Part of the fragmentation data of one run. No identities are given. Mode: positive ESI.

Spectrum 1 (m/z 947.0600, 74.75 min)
930.1423 : 100, 929.2382 : 52, 928.2349 : 10, 931.1815 : 4, 887.1666 : 3, 884.1488 : 3, 887.9733 : 3, 730.0153 : 3, 911.0297 : 3, 889.0629 : 2, 886.3778 : 2, 606.7642 : 2, 591.6637 : 2, 913.1857 : 2

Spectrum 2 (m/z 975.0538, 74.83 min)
958.1586 : 100, 957.1838 : 7, 940.1376 : 4, 958.9761 : 2

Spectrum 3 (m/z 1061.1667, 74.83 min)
1043.1057 : 100, 95.0858 : 64, 563.4976 : 53, 383.2205 : 53, 935.4643 : 52, 422.4717 : 52, 823.0557 : 51, 985.3347 : 50, 105.9280 : 49, 519.7409 : 48, 971.0068 : 48, 1017.0607 : 48, 394.2078 : 47, 866.9276 : 47, 747.9854 : 43, 292.1809 : 42, 1039.4957 : 42, 227.1826 : 41

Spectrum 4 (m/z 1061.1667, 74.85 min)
1043.2877 : 100, 1044.2593 : 15, 1025.4520 : 8, 1006.2117 : 7, 1026.2656 : 6, 1012.3160 : 3, 1005.3213 : 3, 1008.3333 : 3, 964.3440 : 3, 1001.1451 : 3, 1045.3177 : 2, 989.1931 : 2

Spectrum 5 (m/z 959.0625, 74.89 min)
942.1405 : 100, 941.2003 : 53, 924.1432 : 20, 940.3804 : 15, 898.9652 : 6, 923.1079 : 5, 901.1738 : 4, 860.1643 : 4, 900.0270 : 4, 603.7887 : 3, 631.7095 : 3, 861.1061 : 3, 659.8405 : 3, 927.2153 : 3, 915.3551 : 2, 939.3656 : 2, 913.2122 : 2, 925.1896 : 2

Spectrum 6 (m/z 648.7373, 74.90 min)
648.7366 : 100, 647.7263 : 21, 648.5066 : 1, 648.5533 : 1, 648.4564 : 1, 648.9554 : 1, 648.3582 : 1, 648.4049 : 1, 649.0555 : 1, 649.0029 : 1, 648.9074 : 1

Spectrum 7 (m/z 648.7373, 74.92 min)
648.9844 : 100, 648.2935 : 35

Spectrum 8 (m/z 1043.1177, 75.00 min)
1008.2877 : 100, 1025.2742 : 41, 1026.2758 : 36, 990.3768 : 16, 687.8940 : 12, 969.2970 : 12, 1007.3019 : 11, 1024.5947 : 9, 715.8088 : 8, 983.0684 : 6, 1009.4475 : 4, 1027.2677 : 4, 1010.9156 : 3, 985.3551 : 3, 538.7164 : 3, 930.2279 : 3, 790.9753 : 3, 743.9930 : 3

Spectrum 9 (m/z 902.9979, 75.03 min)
886.1814 : 100, 885.1917 : 50, 590.8611 : 19, 646.8802 : 10, 591.8790 : 8, 603.7517 : 5

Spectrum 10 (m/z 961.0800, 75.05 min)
944.2229 : 100, 943.3182 : 49, 926.1571 : 22, 942.0604 : 7, 944.9723 : 7, 605.8472 : 7, 927.1633 : 6, 633.7795 : 6, 901.2671 : 5, 686.9734 : 5, 925.2207 : 4, 900.6029 : 3, 905.2412 : 3, 887.0917 : 3, 661.8527 : 3, 659.7882 : 3, 687.8716 : 3, 661.0729 : 2

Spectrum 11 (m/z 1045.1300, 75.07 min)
106.8917 : 100, 184.0739 : 85, 670.6185 : 79, 421.3953 : 76, 298.3139 : 73, 1016.6127 : 71, 108.1000 : 67, 865.1202 : 66, 410.4113 : 64, 203.9377 : 64, 260.1251 : 62, 231.9282 : 62, 172.7960 : 58, 199.7689 : 58, 282.0796 : 56, 772.2233 : 56, 101.8949 : 55

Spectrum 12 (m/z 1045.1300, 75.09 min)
1028.2871 : 100, 1010.2161 : 59, 1027.1512 : 34, 992.3921 : 7, 971.4000 : 7, 984.9875 : 5, 986.1718 : 5, 989.2571 : 5, 939.2379 : 5, 689.8260 : 4, 919.2781 : 4, 1015.5814 : 4, 1029.4044 : 4, 1003.2860 : 3, 957.1643 : 3, 1000.7041 : 3, 719.8844 : 2, 638.4537 : 2

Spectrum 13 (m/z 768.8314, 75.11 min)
637.8706 : 100, 627.6595 : 53, 636.8569 : 20, 750.8534 : 7

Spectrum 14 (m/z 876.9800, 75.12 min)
876.9809 : 100, 184.0730 : 14, 857.9648 : 7, 563.6295 : 6, 858.9656 : 6, 296.3315 : 3, 619.6946 : 3, 564.6337 : 3, 620.7024 : 2, 591.6660 : 2, 356.3865 : 1, 562.6281 : 1, 282.3120 : 1, 590.6582 : 1, 352.3927 : 1, 254.2837 : 1, 279.2218 : 1, 310.3461 : 1

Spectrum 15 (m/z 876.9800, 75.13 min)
860.1482 : 100, 859.1379 : 91, 577.7029 : 88, 603.7142 : 44, 858.1792 : 35, 816.9391 : 14, 579.7559 : 14, 563.8835 : 11, 605.7860 : 10, 575.6823 : 9, 842.0710 : 8, 817.8176 : 8, 831.0592 : 7, 549.3546 : 7, 622.9789 : 7, 862.2128 : 7, 861.1061 : 6, 578.7593 : 6

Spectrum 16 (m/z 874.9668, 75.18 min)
874.9685 : 100, 184.0732 : 17, 856.9517 : 4, 562.6291 : 3, 185.0770 : 2, 590.6619 : 2, 300.3263 : 2, 356.3876 : 1, 618.6924 : 1, 646.7174 : 1, 186.0772 : 1

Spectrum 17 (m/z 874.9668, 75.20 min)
858.0812 : 100, 857.0270 : 54, 575.5537 : 9, 689.7865 : 8, 601.7893 : 7, 562.8476 : 6, 590.7928 : 6, 356.3904 : 6, 300.3688 : 5, 577.7792 : 5, 184.0572 : 4, 829.1149 : 3

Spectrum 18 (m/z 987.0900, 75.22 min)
970.1923 : 100, 969.3286 : 52, 968.4851 : 19, 952.2290 : 7, 929.2614 : 5, 631.6296 : 5, 928.1914 : 5, 927.0928 : 5, 951.4242 : 4, 970.9337 : 3, 659.8010 : 3, 957.2333 : 3, 687.8175 : 2, 934.1371 : 2, 650.9043 : 2, 956.0022 : 2

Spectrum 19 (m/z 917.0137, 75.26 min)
900.1108 : 100, 899.0337 : 50, 882.0337 : 6, 900.8091 : 4, 856.6056 : 4, 881.1761 : 3, 858.6979 : 3, 594.7009 : 3, 561.7748 : 2, 591.6454 : 2, 885.0510 : 2, 830.1649 : 2, 896.0609 : 2

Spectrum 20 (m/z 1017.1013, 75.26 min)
365.9796 : 100, 488.4099 : 97, 352.3307 : 91, 703.9509 : 88, 704.4451 : 87, 193.2255 : 87, 367.9438 : 85, 137.9927 : 84, 951.4687 : 83, 653.2649 : 78

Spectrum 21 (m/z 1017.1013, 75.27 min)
1000.2592 : 100, 999.1658 : 8, 1000.9741 : 5, 982.3527 : 3, 964.2223 : 2

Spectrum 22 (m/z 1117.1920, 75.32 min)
1099.2938 : 100, 1078.4476 : 45, 1100.3516 : 25, 1005.4268 : 20, 1057.4374 : 19, 1029.3248 : 19, 1034.3228 : 17, 1061.3365 : 16, 1084.7085 : 16, 1071.4739 : 16, 809.7638 : 14, 943.5795 : 13, 1085.3378 : 12, 833.2056 : 12, 710.9290 : 11, 970.9174 : 11, 709.0029 : 11, 608.5632 : 11

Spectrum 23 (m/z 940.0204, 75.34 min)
922.1726 : 100, 913.2163 : 16, 884.1669 : 13, 800.0424 : 12, 870.1559 : 12, 729.9204 : 11, 842.0518 : 11, 743.9435 : 11, 923.0784 : 11, 786.0273 : 11, 715.8453 : 10, 772.0024 : 10, 856.1609 : 10, 671.9626 : 9, 828.1008 : 8, 701.9697 : 8, 687.9650 : 8, 547.6917 : 8

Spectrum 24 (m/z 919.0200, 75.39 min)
902.1171 : 100, 901.1830 : 46, 900.4120 : 26, 883.9949 : 8, 858.9232 : 7, 860.8621 : 5, 882.6311 : 5, 873.1418 : 4, 831.9122 : 4, 606.9358 : 4, 884.7959 : 4, 829.1537 : 4, 888.1837 : 4, 842.6924 : 3, 858.2773 : 3, 822.2532 : 3, 887.1635 : 3, 686.7924 : 3

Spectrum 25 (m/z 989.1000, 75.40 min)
972.2151 : 100, 971.3162 : 54, 970.3748 : 9, 929.0944 : 7, 973.2683 : 5, 954.3386 : 5, 689.8417 : 4, 356.4230 : 4, 930.0443 : 3, 664.8993 : 3, 926.1454 : 3, 953.2910 : 3, 661.7810 : 3, 933.2483 : 3, 928.1377 : 3, 931.1412 : 3, 633.8282 : 3, 957.2162 : 3

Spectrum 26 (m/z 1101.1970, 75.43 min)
217.1217 : 100, 1083.1863 : 65, 95.0855 : 51, 658.1005 : 44, 239.8667 : 44, 935.0237 : 42, 858.6717 : 40, 123.1154 : 38, 866.0866 : 37, 545.7735 : 37, 470.3915 : 36, 1040.3502 : 34, 137.9465 : 33, 175.1480 : 32, 569.2621 : 32, 102.9802 : 31, 558.7280 : 31, 189.0961 : 31

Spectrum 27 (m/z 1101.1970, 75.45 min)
1084.3099 : 100, 1083.3672 : 68, 1066.4158 : 53, 1041.1619 : 21, 1082.6219 : 19, 1048.3287 : 16, 689.8004 : 15, 1057.6355 : 12, 802.0129 : 11, 827.9246 : 11, 1085.0767 : 11, 1045.2152 : 11, 1058.4113 : 8, 800.0068 : 7, 1067.6074 : 7, 1042.3854 : 7, 1064.9907 : 7, 929.4357 : 7

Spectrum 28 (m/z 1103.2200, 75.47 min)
1085.3765 : 100, 1048.0784 : 25, 1043.6229 : 24, 1086.2509 : 18, 1047.0067 : 16, 1059.3721 : 16, 920.0829 : 11, 1045.0957 : 8, 1061.2915 : 6, 1064.4238 : 6, 674.8575 : 6, 968.3654 : 6, 1067.2561 : 6, 991.0381 : 5, 955.9264 : 5, 835.1176 : 5, 880.6272 : 5, 819.9526 : 5

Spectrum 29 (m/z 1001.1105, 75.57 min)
983.2876 : 100, 984.2736 : 100, 966.3118 : 40, 941.0585 : 21, 965.2126 : 15, 903.0449 : 14, 982.6292 : 11, 967.2407 : 10, 943.1246 : 10, 676.8800 : 7, 969.1603 : 6, 660.8440 : 6, 901.2284 : 6, 356.4250 : 5, 774.8901 : 5, 926.8574 : 5, 813.2375 : 5, 985.0077 : 5

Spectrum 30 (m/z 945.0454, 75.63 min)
928.1384 : 100, 927.1942 : 28, 926.0726 : 5, 887.0338 : 2

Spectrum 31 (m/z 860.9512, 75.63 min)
860.9507 : 100, 300.3258 : 25, 356.3885 : 14, 296.3310 : 6, 842.9412 : 4, 352.3933 : 3, 282.3154 : 2, 328.3570 : 2, 338.3777 : 2, 301.3294 : 1, 843.9410 : 1, 272.2947 : 1, 357.3914 : 1

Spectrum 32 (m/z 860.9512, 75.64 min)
843.1511 : 100, 300.3701 : 60, 356.4389 : 55, 844.1493 : 22, 352.4347 : 7

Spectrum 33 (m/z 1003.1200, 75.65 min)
184.0730 : 100, 171.1167 : 25, 623.5894 : 21, 985.0035 : 21, 775.4930 : 18, 106.8982 : 17, 159.1932 : 17, 418.1039 : 16, 109.0507 : 16, 186.0759 : 16, 209.1170 : 15, 523.2827 : 15, 207.8972 : 14, 207.8837 : 14

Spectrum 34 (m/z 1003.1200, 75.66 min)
985.3162 : 100, 986.2354 : 51, 971.1942 : 12, 963.3043 : 11, 987.1869 : 10, 943.2079 : 9, 944.8278 : 9, 973.0657 : 8, 729.0475 : 7, 897.3909 : 7, 957.1340 : 7, 703.0690 : 7, 968.3843 : 7, 947.1626 : 7, 647.8269 : 7, 874.1512 : 6, 966.9484 : 6, 969.4376 : 6

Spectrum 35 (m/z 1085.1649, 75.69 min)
123.1165 : 100, 243.1770 : 93, 963.9384 : 80, 97.1012 : 73, 111.1160 : 71, 1063.9728 : 66, 1067.1576 : 66, 491.3744 : 63, 125.1323 : 62, 391.9522 : 60, 519.6744 : 60, 199.9817 : 59, 653.3011 : 58, 185.8562 : 57, 691.8937 : 56, 390.6829 : 55, 691.9422 : 55, 196.9565 : 53

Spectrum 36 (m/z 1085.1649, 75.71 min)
1050.4320 : 100, 1068.3723 : 59, 1067.2731 : 49, 1032.2440 : 16, 1049.8184 : 11, 1011.3334 : 7, 538.8856 : 6, 1026.0760 : 6, 1024.9417 : 5, 1053.2996 : 4, 1027.2112 : 3, 1029.3550 : 3, 832.6432 : 3, 972.0431 : 3, 1048.9535 : 3, 761.8407 : 2, 1069.5298 : 2

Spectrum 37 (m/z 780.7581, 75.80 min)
762.8094 : 100, 763.7839 : 59, 392.3975 : 56, 639.8480 : 31, 745.7827 : 26, 420.4765 : 20, 721.6667 : 16, 389.4423 : 16, 720.8602 : 12, 722.7056 : 9, 724.0266 : 8, 481.1282 : 7, 663.8240 : 7, 387.3574 : 7, 772.8201 : 7, 664.7233 : 7, 364.4515 : 6, 697.5441 : 6

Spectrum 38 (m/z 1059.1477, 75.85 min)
201.1269 : 100, 106.8935 : 65, 148.8489 : 50, 156.9656 : 46, 542.9795 : 45, 724.0247 : 40, 224.8492 : 38

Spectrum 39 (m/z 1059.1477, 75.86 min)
1042.3280 : 100, 1041.2783 : 5, 1024.2947 : 3, 1043.3883 : 2

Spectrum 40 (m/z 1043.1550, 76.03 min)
1025.1809 : 100, 1026.2754 : 88, 1008.3630 : 16, 1007.3596 : 14, 985.2234 : 12, 687.9275 : 11, 1034.4120 : 9, 984.1310 : 8, 715.8684 : 7, 932.3846 : 7, 1014.4103 : 7, 983.2020 : 6, 702.9246 : 6, 999.4995 : 6, 417.4500 : 6, 777.3138 : 6, 1006.6821 : 6, 746.7762 : 6

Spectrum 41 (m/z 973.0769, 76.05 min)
956.1654 : 100, 955.1105 : 28, 913.1088 : 5, 938.1964 : 5, 936.8737 : 4, 914.0669 : 4, 915.2120 : 3, 927.3289 : 3, 943.0385 : 2

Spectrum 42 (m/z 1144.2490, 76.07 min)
1127.4137 : 100, 1090.2850 : 27, 1089.4089 : 24, 1102.8478 : 13, 1101.2817 : 11, 1048.4995 : 10, 1128.4240 : 9, 1092.4990 : 9, 1088.4596 : 8, 1085.3774 : 8, 818.0513 : 8, 680.8850 : 7, 998.5338 : 7, 1001.1425 : 7, 939.6625 : 7, 1115.1411 : 7, 978.9844 : 7, 585.8721 : 6

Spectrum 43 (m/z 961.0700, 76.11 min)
944.1387 : 100, 942.2551 : 97, 943.3077 : 82, 647.9357 : 30, 925.8030 : 18

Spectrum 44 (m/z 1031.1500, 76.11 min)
106.8927 : 100, 171.1122 : 98, 653.3270 : 92, 459.7780 : 91, 176.1930 : 90, 95.0881 : 84, 514.2292 : 80, 243.7660 : 75

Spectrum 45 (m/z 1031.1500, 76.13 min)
1014.1774 : 100, 1013.2986 : 49, 1012.5189 : 9, 974.4071 : 9, 995.2507 : 8, 971.1953 : 8, 1015.3618 : 6, 943.1954 : 6, 971.9928 : 6, 996.1940 : 4, 939.1472 : 4, 798.1766 : 4, 574.8353 : 4, 495.4791 : 4, 857.1493 : 4, 934.6075 : 3, 198.2298 : 3, 1003.2222 : 3

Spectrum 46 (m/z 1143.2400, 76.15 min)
1125.4038 : 100, 891.6154 : 17, 1128.0143 : 13, 951.4413 : 10, 1087.4871 : 10, 1085.1803 : 10, 1082.8693 : 9, 1067.4268 : 9, 1108.3324 : 9, 1126.1840 : 9, 1107.4659 : 8, 673.6194 : 8, 1088.4280 : 8, 1054.6743 : 8, 1090.3802 : 8, 1071.2942 : 8, 749.8973 : 7, 905.3408 : 7

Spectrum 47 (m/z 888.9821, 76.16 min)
888.9818 : 100, 356.3882 : 17, 300.3256 : 12, 328.3569 : 11, 870.9717 : 5, 352.3931 : 4, 272.2945 : 3, 296.3307 : 3, 324.3619 : 2, 338.3777 : 2, 310.3463 : 1, 282.3154 : 1, 357.3904 : 1, 184.0731 : 1, 268.2997 : 1, 384.4200 : 1

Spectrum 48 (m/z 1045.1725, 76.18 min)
106.8936 : 100, 172.1801 : 92, 709.8612 : 76, 480.0764 : 74, 121.8570 : 68, 536.1950 : 66, 955.3409 : 64, 768.3889 : 64, 672.7720 : 63, 641.1528 : 63, 329.0127 : 60, 376.2733 : 59, 97.1059 : 59

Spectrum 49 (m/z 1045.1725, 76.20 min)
1027.2227 : 100, 1028.2699 : 70, 1010.2418 : 20, 1029.0939 : 16, 985.0864 : 13, 857.8276 : 11, 984.1478 : 9, 1009.3016 : 8, 830.0887 : 8, 648.9210 : 7, 989.0642 : 7, 705.0446 : 7, 899.3584 : 7, 608.1169 : 7, 1013.5067 : 7, 929.9213 : 7, 790.0062 : 7, 550.9119 : 7

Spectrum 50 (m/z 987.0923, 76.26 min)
970.1975 : 100, 969.3119 : 32, 968.3262 : 6, 971.2693 : 3, 659.6962 : 2

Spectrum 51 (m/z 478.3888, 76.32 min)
460.3353 : 100, 461.3513 : 75, 419.4738 : 14, 420.3645 : 14, 443.3630 : 12, 418.4463 : 12, 432.4238 : 7, 435.2866 : 6, 391.6654 : 6, 436.4631 : 5, 421.3205 : 5, 413.7094 : 5, 438.2067 : 5, 448.2125 : 5, 442.4795 : 4, 415.3202 : 4, 462.2016 : 4, 333.3769 : 4

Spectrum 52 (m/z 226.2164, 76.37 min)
167.1591 : 100, 166.1211 : 41, 208.1966 : 30, 141.1137 : 30, 150.1601 : 24, 209.2428 : 18, 168.0468 : 7, 184.1737 : 6, 140.1146 : 4, 194.2230 : 3, 153.1397 : 3, 185.0461 : 2

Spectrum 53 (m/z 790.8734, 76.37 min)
300.3255 : 100, 790.8747 : 30, 184.0730 : 29, 338.3774 : 18, 185.0767 : 5, 282.3150 : 3, 534.5953 : 3, 328.3568 : 2

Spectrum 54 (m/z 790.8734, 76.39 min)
300.3018 : 100, 605.6196 : 14, 773.8971 : 4, 772.8564 : 4, 338.3842 : 4, 649.6315 : 2, 702.8765 : 2, 660.8872 : 2, 301.3558 : 2

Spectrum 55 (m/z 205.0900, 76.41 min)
187.0891 : 100, 149.1341 : 68, 188.1038 : 47, 163.0858 : 36, 146.0977 : 28, 170.1566 : 22, 159.1753 : 18, 147.0439 : 13, 109.1195 : 13, 137.0405 : 4

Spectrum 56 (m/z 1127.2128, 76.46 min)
1110.3088 : 100, 1111.2731 : 36, 1068.2341 : 31, 1011.9528 : 21, 1054.5364 : 17, 539.6270 : 16, 970.1718 : 14, 1070.1423 : 13, 1086.2551 : 13, 1071.9812 : 11, 987.1438 : 10, 773.0636 : 9, 1069.2870 : 9, 1093.4291 : 9, 1098.7100 : 9, 769.9401 : 8, 746.0264 : 8, 804.0109 : 8

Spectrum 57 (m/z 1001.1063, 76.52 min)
184.0731 : 100, 983.1017 : 37, 106.8933 : 30, 692.2794 : 29, 525.0593 : 27, 907.7756 : 27, 164.8596 : 26, 318.9937 : 26, 222.1760 : 25, 412.9471 : 24, 528.8734 : 24, 634.6544 : 24, 800.4329 : 24, 863.9343 : 23, 768.5113 : 23, 241.8102 : 23, 141.0185 : 23, 677.2256 : 22

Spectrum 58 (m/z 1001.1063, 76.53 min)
983.1636 : 100, 984.1426 : 89, 941.1996 : 33, 965.1641 : 14, 967.2122 : 13, 966.3068 : 12, 969.1215 : 9, 901.0436 : 7, 748.9851 : 7, 943.2046 : 6, 703.8260 : 6, 788.2568 : 6, 973.4722 : 6, 957.0713 : 6, 753.5894 : 6, 922.0741 : 6, 880.6512 : 5, 607.7622 : 5

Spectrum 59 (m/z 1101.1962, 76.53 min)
201.1255 : 100, 344.1592 : 66, 519.4864 : 62, 424.7763 : 61, 372.7996 : 57, 685.5369 : 55, 503.6750 : 55, 522.7383 : 55, 627.3528 : 53, 96.9241 : 52, 198.9000 : 49, 100.9421 : 47, 278.1694 : 46

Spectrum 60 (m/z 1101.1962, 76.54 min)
1084.4052 : 100, 1083.3187 : 6, 1066.4083 : 3

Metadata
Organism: Homo sapiens
Acquired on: LTQ Orbitrap Velos
Method: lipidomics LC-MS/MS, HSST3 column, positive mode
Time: 24 h
Material: primary lung fibroblasts
Treatment: mock infection (control)
Study: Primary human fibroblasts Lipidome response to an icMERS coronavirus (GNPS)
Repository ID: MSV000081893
